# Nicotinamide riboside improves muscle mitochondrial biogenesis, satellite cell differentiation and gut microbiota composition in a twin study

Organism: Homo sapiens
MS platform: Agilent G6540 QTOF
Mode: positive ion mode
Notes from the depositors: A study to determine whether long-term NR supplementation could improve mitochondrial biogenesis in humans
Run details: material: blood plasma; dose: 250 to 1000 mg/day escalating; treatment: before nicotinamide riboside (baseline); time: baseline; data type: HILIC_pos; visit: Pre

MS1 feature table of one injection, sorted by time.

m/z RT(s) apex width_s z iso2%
178.124 617 4.8e2 20 - -
326.253 617 4.6e2 9 - -
209.138 617 7.3e2 34 - -
287.888 617 4.9e2 18 - -
219.047 617 4.5e2 12 - -
166.122 618 5.8e2 21 - -
350.324 618 4.9e2 12 - -
435.322 618 1.1e3 58 - -
358.368 618 8.0e2 23 - -
384.401 618 7.7e2 25 - -
179.127 619 8.5e2 4 - -
252.190 619 4.7e2 9 - -
310.309 619 4.7e2 13 - -
547.491 620 6.9e2 19 - -
225.129 620 5.7e2 15 - -
203.053 620 1.2e3 2 - -
384.348 620 5.1e2 7 - -
708.510 621 4.6e2 13 - -
222.113 622 1.0e3 35 - -
185.126 622 4.1e2 6 - -
296.217 622 6.3e2 6 - -
374.361 622 4.2e2 10 - -
199.130 623 8.0e2 7 - -
197.128 623 4.2e2 15 - -
236.152 623 4.8e2 5 - -
128.081 623 4.2e2 14 - -
238.173 624 6.5e2 20 - -
237.232 624 6.1e2 37 - -
279.160 625 8.1e2 26 - -
203.056 625 7.6e2 3 - -
155.081 625 5.0e2 9 - -
272.233 625 4.1e2 14 - -
316.321 625 5.5e2 12 - -
225.134 625 4.7e2 5 - -
123.055 625 4.2e2 5 - -
322.285 626 5.8e2 7 - -
267.181 626 5.4e2 5 - -
150.127 626 4.1e2 12 - -
384.347 626 7.7e2 10 - -
114.091 626 5.1e2 9 - -
169.098 626 4.7e2 7 - -
182.136 626 4.4e2 4 - -
298.223 627 6.0e2 4 - -
754.625 627 4.5e2 5 - -
123.087 628 6.4e2 6 - -
119.089 628 1.3e3 26 - -
208.136 628 7.5e2 5 - -
265.165 628 5.5e2 6 - -
196.125 628 4.2e2 12 - -
225.131 629 9.9e2 5 - -
312.238 629 9.2e2 34 - -
191.127 629 4.1e2 10 - -
223.154 630 1.3e3 45 - -
311.059 630 5.2e2 5 - -
327.077 630 4.8e2 8 - -
323.932 630 4.3e2 13 - -
326.252 630 4.3e2 10 - -
309.227 632 1.7e3 46 - -
214.252 632 5.5e2 16 - -
62.929 632 4.4e2 5 - -
496.422 632 4.3e2 10 - -
239.149 633 8.9e2 34 - -
142.097 633 6.9e2 5 - -
227.172 633 5.9e2 8 - -
123.056 633 5.8e2 6 - -
114.065 633 5.0e2 10 - -
89.060 633 4.4e2 13 - -
185.127 633 4.2e2 10 - -
168.123 633 1.3e3 52 - -
369.382 633 6.6e2 3 - -
252.186 633 4.1e2 3 - -
435.320 634 1.1e3 11 - -
160.181 634 7.9e2 6 - -
104.071 634 5.8e2 14 - -
512.421 636 5.6e2 6 - -
123.084 636 5.4e2 12 - -
300.290 636 4.2e2 7 - -
139.123 636 8.3e2 19 - -
151.035 636 7.3e2 9 - -
300.203 636 4.2e2 11 - -
309.229 637 1.5e3 7 - -
311.056 637 5.8e2 5 - -
229.199 637 5.7e2 4 - -
150.111 637 5.3e2 10 - -
296.214 637 5.2e2 6 - -
117.091 637 5.1e2 7 - -
143.117 637 4.6e2 15 - -
149.023 638 9.5e2 13 - -
165.112 638 7.1e2 24 - -
413.266 638 6.0e2 15 - -
74.096 638 4.3e2 10 - -
419.315 639 7.8e2 5 - -
310.228 639 6.7e2 10 - -
326.253 639 5.7e2 9 - -
339.906 639 4.7e2 7 - -
325.203 639 4.3e2 7 - -
182.135 639 4.1e2 5 - -
178.122 639 5.2e2 18 - -
152.118 640 1.1e3 18 - -
281.197 640 8.2e2 26 - -
125.070 640 4.3e2 9 - -
203.054 641 1.2e3 16 - -
147.983 641 5.2e2 6 - -
662.498 641 4.9e2 6 - -
162.126 641 4.5e2 4 - -
721.641 641 4.2e2 8 - -
294.207 641 4.1e2 6 - -
754.620 642 2.1e3 10 1 -
708.510 642 2.1e3 5 1 -
193.143 642 1.6e3 54 - -
707.494 642 8.3e2 3 - -
800.620 642 6.5e2 9 - -
603.534 642 4.5e2 4 - -
744.551 642 4.4e2 4 - -
766.616 642 4.1e2 4 - -
786.602 642 1.6e3 10 1 28
774.592 642 4.6e2 5 - -
640.587 642 4.4e2 4 - -
666.600 642 4.4e2 4 - -
794.653 643 1.7e3 9 1 -
538.536 643 1.0e3 7 - -
768.641 643 9.5e2 10 1 -
572.448 643 6.8e2 4 - -
586.466 643 6.2e2 4 - -
610.620 643 5.1e2 4 - -
658.514 643 5.0e2 10 - -
151.035 643 4.9e2 13 - -
600.475 644 9.0e2 7 - -
628.505 644 6.8e2 5 - -
522.596 644 6.8e2 4 - -
766.627 644 5.2e2 4 - -
587.468 644 4.5e2 4 - -
195.186 644 4.4e2 6 - -
593.596 644 9.5e2 7 - -
756.633 644 9.0e2 4 - -
594.600 644 6.9e2 4 - -
784.667 644 6.3e2 4 - -
111.055 644 4.7e2 8 - -
647.665 644 4.7e2 5 - -
656.587 645 5.5e2 7 - -
684.614 645 5.1e2 5 - -
783.642 645 4.9e2 7 - -
770.654 645 4.4e2 7 - -
596.601 645 4.1e2 6 - -
59.060 645 5.4e2 12 - -
792.780 645 5.1e2 4 - -
615.490 645 4.7e2 7 - -
726.623 647 7.0e2 6 - -
717.709 647 5.9e2 7 1 -
796.649 647 5.1e2 7 - -
738.660 647 4.8e2 4 - -
764.675 647 4.6e2 6 1 -
933.898 647 4.3e2 4 - -
235.000 647 9.4e2 13 - -
829.808 647 5.8e2 6 - -
729.745 647 5.7e2 7 - -
804.806 647 5.6e2 5 - -
766.686 647 5.3e2 10 - -
712.640 647 5.1e2 4 - -
690.713 647 4.1e2 2 - -
109.076 648 1.2e3 12 - -
817.802 648 6.9e2 8 - -
336.317 648 6.2e2 4 - -
902.892 648 6.1e2 7 - -
757.744 648 6.0e2 9 - -
759.758 648 5.7e2 9 - -
799.783 648 5.6e2 4 - -
873.835 648 5.4e2 5 - -
740.669 648 5.3e2 3 - -
778.692 648 5.3e2 9 - -
857.835 648 4.9e2 5 - -
193.973 648 4.5e2 18 - -
863.854 648 4.5e2 6 - -
775.758 648 4.4e2 7 - -
1118.747 648 1.2e3 7 1 38
801.800 648 8.3e2 6 - -
834.831 648 6.3e2 5 1 -
876.866 648 6.0e2 9 - -
760.765 648 5.4e2 5 - -
701.719 648 4.8e2 4 - -
748.791 648 4.6e2 5 - -
620.381 648 4.6e2 5 - -
804.815 648 4.4e2 6 - -
832.816 648 4.0e2 7 - -
792.706 649 1.0e3 6 1 -
336.322 649 7.6e2 9 - -
859.846 649 6.5e2 8 - -
689.718 649 5.0e2 6 - -
196.125 649 4.7e2 11 - -
871.852 649 4.5e2 4 - -
730.748 649 4.2e2 8 - -
880.718 650 1.7e3 7 1 23
731.760 650 8.1e2 8 - -
818.727 650 7.6e2 6 1 -
516.419 650 6.2e2 5 - -
841.834 650 5.6e2 7 1 -
808.736 650 5.3e2 8 - -
908.748 650 5.2e2 8 - -
131.929 650 5.2e2 15 - -
827.815 650 4.5e2 6 - -
